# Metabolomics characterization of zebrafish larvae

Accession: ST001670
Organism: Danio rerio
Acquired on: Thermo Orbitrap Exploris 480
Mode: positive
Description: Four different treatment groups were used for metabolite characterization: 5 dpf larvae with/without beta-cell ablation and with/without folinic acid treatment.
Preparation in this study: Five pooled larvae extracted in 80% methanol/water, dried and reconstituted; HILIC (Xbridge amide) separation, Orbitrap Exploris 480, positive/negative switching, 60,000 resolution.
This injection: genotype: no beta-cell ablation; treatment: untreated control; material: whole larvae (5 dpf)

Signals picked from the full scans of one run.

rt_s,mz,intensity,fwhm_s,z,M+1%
372,242.100,2.1e6,3,1,10
372,231.170,1.8e6,12,1,12
372,220.118,5.3e7,4,1,10
372,230.145,1.4e7,4,-,-
372,314.181,4.4e6,4,1,13
372,229.142,2.4e6,4,-,-
372,202.107,1.5e6,4,1,8
372,297.154,1.3e6,5,1,12
372,319.137,1.3e6,5,1,13
372,358.207,1.2e6,4,1,14
372,223.054,1.1e6,28,1,10
372,231.084,8.5e5,4,-,-
372,402.234,8.1e5,4,1,21
373,270.155,1.6e6,4,1,13
373,253.128,1.3e6,4,1,11
373,134.027,1.2e6,4,1,5
373,209.102,1.2e6,4,1,8
374,348.104,2.7e7,4,1,13
374,200.049,5.0e6,5,1,7
374,345.079,1.7e6,5,-,-
374,377.146,8.3e5,15,-,-
375,288.101,4.4e7,4,1,12
375,371.193,1.3e6,4,1,16
375,139.050,1.2e6,4,1,8
375,357.177,9.2e6,4,1,16
375,81.045,1.8e6,13,1,6
375,217.118,1.0e6,4,1,14
375,302.208,9.7e5,5,1,14
377,268.129,2.0e6,4,1,13
377,169.075,1.5e6,5,-,-
377,407.119,1.2e6,17,1,20
377,249.127,8.7e5,4,1,13
377,402.130,1.0e7,5,1,21
378,351.337,9.4e5,3,1,23
379,217.155,1.5e6,4,1,13
379,353.353,1.4e6,4,1,23
379,327.337,1.7e6,5,1,21
381,212.118,4.4e7,3,1,14
381,274.176,2.2e6,4,1,12
381,204.044,4.6e6,5,1,6
382,130.159,1.4e6,3,1,7
383,254.088,3.5e6,9,1,9
383,246.206,1.0e6,24,1,17
383,208.108,6.7e6,8,1,10
383,111.055,9.8e5,59,-,-
384,298.166,2.2e6,3,1,16
384,262.119,2.2e6,5,1,15
384,81.045,1.4e6,6,-,-
385,228.113,5.9e7,3,1,14
385,226.098,1.2e6,3,1,11
386,155.154,4.0e7,3,1,9
386,230.129,2.0e6,4,1,14
387,203.139,2.5e6,5,1,10
387,233.150,1.4e6,9,1,11
387,236.078,1.5e6,8,-,-
387,247.094,8.3e5,20,-,-
388,246.170,7.2e6,9,1,13
389,266.139,3.1e6,7,1,14
390,269.088,1.1e6,7,1,12
390,274.105,9.1e5,8,1,7
391,284.122,2.3e7,5,1,17
391,301.112,7.6e6,5,1,16
391,283.101,1.9e6,5,1,16
391,137.046,1.3e6,8,1,6
391,146.051,1.1e6,8,-,-
391,299.096,9.9e5,5,1,15
391,211.069,8.2e5,7,1,9
391,200.049,9.9e5,10,1,9
394,288.101,2.9e6,4,1,12
394,627.187,1.4e6,5,1,28
394,152.057,3.3e7,6,1,6
394,303.106,1.4e6,5,1,11
394,325.088,1.2e6,5,1,10
394,190.013,1.2e6,8,1,6
395,174.039,4.5e6,7,1,6
396,389.128,1.7e7,6,1,20
396,270.106,3.5e6,8,1,14
397,504.171,1.2e6,5,1,22
398,212.103,3.3e6,12,1,10
398,180.052,1.8e6,11,1,6
398,81.045,1.3e6,4,-,-
401,159.092,4.0e6,7,1,11
401,228.080,8.7e5,6,1,11
402,205.097,2.9e7,7,1,11
402,188.071,1.8e7,7,1,12
402,138.055,1.2e7,5,1,8
402,196.108,1.2e6,6,1,9
402,442.184,9.5e5,6,1,24
402,238.093,2.8e7,7,1,10
402,260.075,9.3e6,7,1,10
403,166.086,7.8e7,7,1,10
403,232.154,5.8e6,5,1,11
403,120.081,4.8e6,5,1,8
403,276.049,2.1e6,7,1,9
405,182.067,2.2e6,6,1,6
406,303.112,5.5e6,5,1,13
407,86.096,8.1e6,3,-,-
407,244.093,1.1e6,5,1,12
408,319.107,9.9e5,7,-,-
408,229.155,1.2e6,16,1,16
408,297.102,8.0e5,7,1,12
409,132.102,6.3e7,7,1,6
409,86.096,9.0e6,5,1,6
410,81.045,1.2e6,4,-,-
410,270.120,1.2e6,6,1,11
413,146.118,3.0e7,5,1,8
413,87.044,2.4e6,3,1,5
413,383.139,1.8e6,4,1,15
414,258.109,2.1e6,5,1,10
414,81.045,1.1e6,21,-,-
415,152.057,2.9e6,5,1,5
415,284.099,2.7e6,5,1,14
415,289.116,2.5e6,5,1,5
416,212.103,4.8e6,5,1,10
416,285.145,2.9e6,5,1,13
416,188.054,1.1e6,5,1,7
417,166.072,1.0e7,5,1,7
417,165.051,1.5e6,37,-,-
417,335.132,9.9e5,5,-,-
417,218.139,7.6e6,5,1,10
417,100.112,2.4e6,5,1,5
417,164.057,9.1e5,7,-,-
419,160.097,8.3e5,4,-,-
419,198.087,3.1e8,5,1,9
419,156.077,3.9e6,5,1,7
419,220.069,3.5e6,5,1,10
419,199.085,3.1e6,5,-,-
419,236.078,1.8e6,7,1,10
419,180.077,1.7e6,5,1,11
419,152.082,1.4e6,5,1,8
419,110.071,1.2e6,5,-,-
419,236.043,8.2e5,5,-,-
420,240.109,1.8e7,5,1,9
420,254.089,4.0e6,7,1,8
420,262.091,2.1e6,5,1,9
421,118.086,9.9e7,2,-,-
421,238.094,1.9e6,5,1,13
421,316.170,8.4e5,9,-,-
421,104.053,1.0e6,7,-,-
423,150.058,1.9e7,7,1,6
423,133.032,1.8e6,7,1,6
423,156.042,1.1e6,6,-,-
423,118.086,1.8e8,6,1,0
423,235.165,7.1e7,5,1,11
423,119.090,1.0e7,7,1,2
423,257.147,1.9e6,5,1,12
423,352.244,1.6e6,3,1,17
423,140.068,1.3e6,6,1,7
425,195.065,1.3e6,7,1,13
425,212.092,1.0e7,6,1,12
425,176.139,3.1e6,8,1,7
425,118.081,1.3e6,7,-,-
426,315.166,5.9e6,9,-,-
426,144.102,1.3e6,6,1,11
427,840.189,9.1e5,5,-,-
428,182.081,1.9e8,7,1,10
428,165.055,2.7e7,7,1,10
428,147.044,3.1e6,7,1,12
428,261.145,2.3e6,5,1,18
428,123.044,1.3e6,7,-,-
429,179.005,5.5e6,5,1,5
429,136.076,3.1e6,7,1,9
429,150.077,8.1e5,5,-,-
429,124.100,5.7e6,2,-,-
429,384.129,9.0e5,9,-,-
430,307.096,2.6e6,5,1,10
430,123.097,1.1e6,3,-,-
430,143.048,8.9e5,5,-,-
431,126.022,2.5e7,5,1,2
431,239.106,2.5e6,5,-,-
431,251.037,2.2e6,4,1,3
431,160.097,1.6e6,5,1,9
431,204.123,4.7e7,5,1,10
431,77.091,3.5e6,3,-,-
431,796.172,1.2e6,5,-,-
431,243.101,8.2e5,4,-,-
432,124.100,2.1e7,5,-,-
432,72.081,4.6e6,6,1,5
433,116.071,1.8e7,2,-,-
433,77.091,3.6e6,4,-,-
433,233.150,8.5e5,5,1,12
434,104.071,6.0e6,5,1,4
434,177.062,6.0e6,5,1,4
434,365.133,3.4e6,4,1,1
435,160.133,4.8e6,7,-,-
435,261.145,2.5e6,4,1,11
435,441.234,1.8e6,5,1,24
435,165.051,9.6e5,7,-,-
435,116.071,5.0e7,5,1,6
435,122.084,5.6e6,5,-,-
435,70.065,1.2e6,4,1,7
436,348.070,5.8e6,4,1,11
436,608.089,4.5e6,3,1,18
436,396.147,4.3e6,4,-,-
436,363.089,3.0e6,4,-,-
436,204.087,1.2e6,3,1,11
436,395.144,1.0e6,4,-,-
437,454.238,1.1e6,4,-,-
437,248.149,1.1e6,5,1,14
437,205.101,6.0e6,5,1,8
